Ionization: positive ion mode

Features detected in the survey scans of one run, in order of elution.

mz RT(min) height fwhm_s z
495.454 16.60 2.0e1 4 -
795.523 16.60 1.1e1 6 -
664.655 16.61 4.4e1 4 -
103.958 16.61 3.4e1 16 -
645.601 16.61 2.4e1 7 -
612.504 16.61 2.2e1 5 -
518.454 16.61 1.8e1 9 -
636.637 16.62 5.2e1 16 -
596.601 16.62 5.2e1 8 -
624.632 16.62 4.7e1 3 1
560.504 16.62 3.7e1 4 -
649.639 16.62 3.6e1 9 -
551.530 16.62 3.5e1 9 -
567.563 16.62 2.4e1 4 -
751.513 16.62 1.8e1 6 -
339.346 16.62 1.7e1 6 -
129.985 16.62 1.7e1 17 -
490.436 16.62 1.3e1 6 -
111.517 16.62 1.1e1 6 -
471.336 16.62 1.0e1 3 -
146.980 16.62 3.8e1 3 -
591.558 16.62 2.8e1 2 -
600.541 16.62 2.6e1 4 -
485.369 16.62 2.0e1 7 -
327.256 16.62 1.6e1 4 -
484.487 16.62 1.6e1 5 -
140.996 16.62 1.6e1 4 -
695.706 16.62 8.5e0 4 -
534.497 16.63 3.8e1 8 -
581.580 16.63 3.6e1 8 -
579.571 16.63 3.2e1 6 -
513.517 16.63 2.0e1 3 -
355.283 16.63 1.7e1 5 -
712.661 16.63 1.6e1 3 -
452.394 16.63 1.2e1 3 -
635.615 16.64 3.6e1 14 -
520.477 16.64 3.2e1 12 -
549.501 16.64 2.7e1 4 -
601.544 16.64 2.0e1 5 -
528.531 16.64 1.8e1 4 -
182.959 16.64 1.1e1 6 -
662.655 16.65 3.9e1 4 -
611.625 16.65 2.8e1 13 -
103.954 16.65 2.6e1 4 -
732.726 16.65 1.6e1 8 -
501.387 16.65 1.5e1 9 -
694.707 16.65 1.2e1 4 -
102.126 16.66 2.9e1 3 -
261.138 16.66 2.7e1 3 -
666.686 16.66 2.7e1 9 -
535.494 16.66 2.5e1 4 -
507.472 16.66 1.2e1 5 -
588.529 16.67 3.6e1 4 -
443.338 16.67 3.6e1 7 -
718.724 16.67 1.9e1 5 -
685.424 16.67 1.3e1 4 -
357.259 16.68 4.3e1 10 -
536.503 16.68 4.1e1 5 -
690.678 16.68 3.5e1 6 -
273.165 16.68 2.5e1 4 -
628.581 16.68 3.7e1 4 -
146.980 16.68 3.5e1 20 -
510.490 16.68 2.8e1 6 -
533.481 16.68 1.8e1 4 -
671.624 16.68 1.5e1 6 -
728.693 16.68 1.2e1 3 -
552.536 16.69 5.1e1 4 -
574.535 16.69 3.3e1 3 -
621.612 16.69 3.3e1 10 -
496.481 16.69 2.4e1 4 -
663.456 16.69 2.1e1 4 -
437.357 16.69 2.0e1 4 -
335.282 16.69 9.8e0 4 -
445.318 16.70 3.0e1 9 -
313.231 16.70 2.7e1 4 -
519.460 16.70 2.1e1 10 -
553.437 16.70 1.1e1 4 -
605.438 16.70 9.1e0 4 -
650.660 16.71 4.1e1 2 -
385.289 16.71 3.4e1 16 -
609.618 16.71 2.8e1 4 -
527.539 16.71 1.6e1 5 -
630.577 16.72 4.1e1 9 -
595.587 16.72 3.5e1 4 -
649.636 16.72 2.4e1 4 -
568.570 16.73 5.2e1 4 -
676.668 16.73 3.8e1 6 -
663.468 16.73 3.2e1 3 -
635.625 16.73 2.7e1 9 -
563.532 16.73 2.6e1 4 -
633.604 16.73 2.5e1 5 -
538.529 16.73 5.2e1 6 -
182.189 16.73 4.8e1 20 -
637.640 16.73 2.5e1 4 -
605.577 16.73 2.5e1 3 -
586.533 16.73 2.3e1 5 -
704.546 16.73 1.0e1 5 -
579.559 16.74 3.7e1 8 -
651.652 16.74 2.1e1 5 -
504.437 16.74 2.0e1 5 -
627.562 16.74 1.7e1 4 -
498.390 16.74 1.4e1 5 -
610.195 16.74 1.2e1 2 -
536.510 16.75 3.7e1 4 -
619.597 16.75 3.1e1 4 -
565.550 16.75 2.8e1 6 -
511.503 16.75 1.9e1 5 -
331.206 16.75 1.6e1 5 -
407.331 16.75 1.0e1 4 -
646.609 16.76 4.9e1 8 -
392.292 16.76 3.9e1 2 -
678.669 16.76 2.6e1 4 -
587.529 16.76 2.6e1 6 -
679.674 16.76 2.3e1 5 -
261.133 16.76 1.5e1 4 -
718.707 16.76 1.4e1 3 -
515.415 16.76 1.1e1 2 -
685.634 16.76 9.1e0 4 -
658.608 16.77 4.0e1 8 -
664.677 16.77 3.6e1 5 -
704.696 16.77 2.6e1 3 -
625.613 16.77 2.6e1 8 -
601.536 16.77 1.9e1 9 -
653.660 16.77 1.6e1 6 -
529.405 16.77 1.5e1 4 -
726.677 16.77 1.2e1 3 -
632.605 16.78 4.9e1 6 -
662.658 16.78 4.4e1 4 -
666.674 16.78 3.6e1 4 -
664.662 16.78 3.4e1 8 -
614.548 16.78 3.2e1 4 -
677.662 16.78 1.5e1 3 -
589.408 16.78 8.1e0 5 -
401.280 16.79 4.3e1 6 -
593.581 16.79 3.2e1 2 -
532.472 16.79 2.4e1 5 -
647.615 16.79 2.4e1 4 -
691.512 16.79 2.0e1 3 -
681.712 16.79 1.1e1 4 -
660.644 16.79 3.8e1 5 -
539.525 16.79 2.6e1 5 -
487.366 16.79 2.5e1 9 -
651.662 16.79 2.3e1 3 -
523.495 16.79 2.3e1 4 -
506.456 16.79 1.9e1 10 -
571.459 16.79 1.7e1 2 -
664.470 16.79 1.5e1 6 -
549.502 16.80 3.6e1 4 -
534.489 16.80 2.9e1 5 -
597.620 16.80 1.5e1 5 -
707.473 16.80 1.5e1 6 -
591.446 16.80 1.0e1 5 -
582.579 16.81 4.8e1 7 -
146.982 16.81 3.7e1 4 -
473.353 16.81 2.3e1 4 -
548.507 16.82 5.0e1 23 -
644.590 16.82 4.4e1 8 -
624.640 16.82 4.3e1 9 -
392.280 16.82 3.6e1 5 -
102.130 16.82 2.6e1 4 -
692.701 16.82 2.5e1 10 -
556.571 16.82 2.4e1 4 -
751.519 16.82 1.9e1 5 -
341.262 16.82 1.9e1 3 -
124.084 16.82 1.0e1 8 -
562.523 16.83 5.4e1 16 -
582.592 16.83 5.1e1 5 -
616.576 16.83 4.2e1 4 -
524.502 16.83 3.9e1 4 -
553.543 16.83 3.4e1 11 -
575.519 16.83 3.3e1 6 -
103.956 16.83 2.4e1 5 -
587.514 16.83 2.2e1 6 -
359.235 16.83 1.7e1 6 -
557.565 16.83 1.0e1 4 -
576.544 16.84 5.4e1 12 -
550.528 16.84 4.8e1 5 -
526.520 16.84 4.7e1 4 -
401.287 16.84 4.7e1 13 -
609.607 16.84 3.6e1 6 -
635.620 16.84 3.3e1 4 -
704.691 16.84 2.9e1 12 -
629.568 16.84 2.7e1 4 -
670.635 16.84 2.3e1 4 -
672.635 16.84 2.3e1 4 -
668.606 16.84 2.2e1 4 -
357.261 16.84 4.9e1 10 -
638.649 16.84 4.2e1 12 -
688.648 16.84 3.5e1 6 -
619.586 16.84 2.9e1 4 -
550.175 16.84 2.9e1 5 -
170.092 16.84 1.5e1 6 -
641.579 16.84 1.3e1 4 -
761.561 16.84 9.1e0 6 -
602.550 16.85 4.3e1 4 -
542.119 16.85 3.5e1 4 -
678.681 16.85 3.1e1 8 -
521.471 16.85 3.0e1 5 -
645.606 16.85 3.0e1 4 -
512.511 16.85 2.4e1 4 -
511.491 16.85 2.0e1 5 -
250.177 16.85 1.7e1 8 -
527.416 16.85 1.4e1 4 -
540.145 16.85 1.4e1 4 -
541.123 16.86 5.5e1 6 -
649.620 16.86 3.9e1 5 -
621.602 16.86 3.6e1 14 -
664.653 16.86 3.3e1 3 -
217.099 16.86 2.8e1 6 -
551.529 16.86 2.3e1 5 -
716.709 16.86 2.1e1 7 -
590.561 16.87 4.9e1 4 -
313.237 16.87 3.5e1 3 -
642.574 16.87 2.8e1 5 -
149.022 16.87 2.7e1 5 -
530.435 16.87 2.0e1 4 -
105.956 16.87 1.0e1 3 -
650.655 16.88 5.1e1 12 -
406.332 16.88 3.6e1 5 1
565.546 16.88 3.3e1 7 -
443.323 16.88 3.1e1 7 -
688.665 16.88 3.1e1 5 -
535.488 16.88 2.9e1 4 -
763.522 16.88 2.0e1 4 -
653.539 16.88 1.6e1 6 -
484.488 16.88 1.5e1 5 -
520.478 16.89 2.9e1 11 -
525.524 16.89 2.9e1 6 -
572.485 16.89 2.3e1 4 -
493.443 16.89 2.1e1 4 -
691.675 16.89 2.1e1 4 -
492.455 16.89 1.8e1 6 -
380.336 16.89 1.3e1 6 -
522.492 16.90 4.6e1 8 -
593.569 16.90 3.4e1 6 -
517.436 16.90 2.5e1 6 -
693.459 16.90 1.4e1 2 -
750.718 16.90 1.3e1 4 -
646.630 16.90 5.1e1 5 -
662.646 16.90 3.9e1 8 -
540.552 16.90 3.9e1 5 1
649.637 16.90 3.8e1 6 -
609.607 16.90 3.5e1 5 -
399.302 16.90 3.2e1 5 -
633.603 16.90 3.1e1 9 -
663.648 16.90 2.7e1 8 -
659.625 16.90 2.3e1 8 -
112.014 16.90 1.1e1 11 -
707.718 16.90 1.0e1 3 -
638.656 16.91 4.8e1 4 -
182.186 16.91 4.3e1 6 -
579.551 16.91 3.8e1 5 -
559.486 16.91 2.8e1 6 -
684.622 16.91 2.3e1 5 -
691.511 16.91 1.9e1 4 -
129.987 16.91 1.6e1 4 -
543.443 16.91 1.5e1 3 -
679.702 16.91 1.4e1 5 -
588.545 16.92 4.7e1 16 -
524.502 16.92 4.4e1 2 -
549.502 16.92 3.3e1 4 -
702.683 16.92 2.8e1 6 -
136.023 16.92 1.6e1 5 -
105.952 16.92 8.1e0 5 -
634.620 16.93 5.3e1 4 -
529.420 16.93 1.8e1 7 -
595.587 16.94 3.9e1 3 -
625.632 16.94 2.7e1 9 -
584.598 16.94 2.0e1 6 -
714.684 16.94 1.9e1 5 -
499.400 16.94 1.4e1 5 -
764.529 16.94 1.3e1 5 -
610.615 16.95 4.9e1 9 -
663.449 16.95 2.3e1 5 -
533.467 16.95 2.3e1 5 -
265.966 16.95 1.5e1 6 -
607.576 16.95 4.3e1 4 -
507.458 16.95 1.9e1 5 -
584.480 16.95 1.7e1 5 -
554.556 16.96 4.9e1 12 -
637.644 16.96 3.3e1 5 -
512.513 16.96 3.1e1 6 -
583.481 16.96 1.9e1 4 -
520.484 16.97 3.1e1 3 -
102.126 16.98 2.8e1 11 -
149.023 16.98 2.0e1 5 -
463.372 16.98 1.1e1 5 -
158.962 16.98 9.1e0 3 -
654.598 16.99 2.8e1 3 -
681.698 16.99 1.5e1 4 -
475.395 16.99 1.4e1 6 -
124.085 16.99 1.4e1 4 -
384.355 16.99 1.1e1 7 -
589.546 17.00 2.4e1 3 -
322.314 17.01 5.4e1 3 -
556.446 17.01 1.8e1 4 -
170.094 17.01 1.3e1 4 -
479.418 17.01 1.0e1 5 -
226.176 17.01 4.8e1 3 -
360.325 17.01 4.5e1 3 -
685.432 17.01 4.1e1 5 -
508.485 17.01 3.3e1 6 -
485.354 17.01 2.0e1 4 -
703.521 17.01 2.0e1 4 -
591.561 17.02 4.2e1 10 -
700.656 17.02 2.9e1 6 -
376.318 17.02 2.2e1 3 -
720.723 17.02 1.8e1 5 -
492.433 17.02 1.4e1 5 -
674.649 17.03 5.2e1 3 -
560.508 17.03 4.3e1 12 -
647.626 17.03 3.6e1 10 -
619.601 17.03 3.2e1 6 -
559.491 17.03 2.8e1 8 -
529.433 17.03 2.1e1 4 -
693.695 17.03 2.0e1 4 -
440.361 17.03 2.0e1 5 -
620.466 17.03 1.6e1 4 -
742.724 17.03 1.5e1 4 -
146.979 17.04 4.3e1 5 -
628.572 17.04 4.2e1 4 -
561.507 17.04 3.6e1 20 -
510.488 17.04 3.3e1 7 -
415.297 17.04 2.6e1 3 -
459.325 17.04 1.9e1 5 -
522.496 17.05 4.3e1 5 -
686.650 17.05 4.0e1 4 -
572.499 17.05 3.5e1 5 -
445.310 17.05 3.4e1 11 -
705.704 17.05 1.8e1 6 -
477.398 17.05 1.3e1 3 -
548.505 17.06 5.2e1 5 -
574.518 17.06 4.8e1 10 -
429.310 17.06 4.3e1 10 -
600.540 17.06 4.2e1 10 -
399.306 17.06 4.1e1 5 -
656.600 17.06 3.8e1 11 -
649.651 17.06 3.1e1 5 -
670.623 17.06 2.9e1 5 -
494.461 17.06 2.5e1 11 -
512.413 17.06 2.1e1 3 -
524.510 17.06 5.5e1 25 1
588.547 17.06 5.3e1 10 -
401.285 17.06 4.5e1 10 -
678.685 17.06 4.4e1 4 -
584.593 17.06 4.0e1 6 -
551.531 17.06 3.9e1 10 -
545.461 17.06 3.0e1 7 -
704.691 17.06 2.9e1 7 -
714.674 17.06 2.6e1 5 -
493.433 17.06 1.8e1 6 -
667.703 17.06 1.7e1 6 -
730.710 17.06 1.7e1 3 -
470.463 17.06 1.3e1 5 -
105.953 17.06 1.2e1 5 -
674.634 17.07 5.1e1 6 -
540.537 17.07 4.7e1 4 -
512.503 17.07 3.8e1 11 -
406.334 17.07 3.5e1 3 -
589.535 17.07 3.5e1 7 -
391.279 17.07 3.4e1 6 -
341.268 17.07 2.2e1 5 -
111.020 17.07 1.9e1 8 -
452.411 17.07 1.9e1 5 -
746.731 17.07 1.1e1 3 -
595.587 17.08 5.5e1 6 -
614.538 17.08 4.7e1 9 -
546.499 17.08 4.5e1 6 -
577.536 17.08 3.6e1 6 -
549.503 17.08 3.6e1 4 -
521.478 17.08 3.4e1 7 -
509.483 17.08 2.4e1 4 -
625.629 17.08 2.3e1 4 -
495.458 17.08 1.8e1 9 -
707.487 17.08 1.8e1 3 -
672.629 17.09 4.6e1 7 1
579.563 17.09 3.8e1 6 -
577.545 17.09 3.7e1 9 -
671.611 17.09 2.5e1 6 -
517.446 17.09 1.9e1 4 -
579.551 17.10 5.2e1 4 -
313.235 17.10 4.5e1 12 -
510.497 17.10 4.3e1 10 -
726.668 17.10 1.8e1 5 -
304.978 17.10 1.2e1 4 -
658.616 17.11 4.6e1 7 -
563.520 17.11 3.8e1 5 -
619.588 17.11 3.6e1 6 -
631.585 17.11 3.5e1 6 -
102.129 17.11 3.2e1 6 -
685.653 17.11 1.7e1 5 -
369.308 17.11 1.1e1 4 -
467.425 17.11 1.0e1 4 -
540.544 17.12 5.3e1 9 -
560.511 17.12 4.9e1 8 -
535.493 17.12 4.1e1 7 -
512.514 17.12 3.8e1 8 -
553.542 17.12 3.8e1 13 -
506.468 17.12 2.4e1 9 -
505.440 17.12 2.2e1 8 -
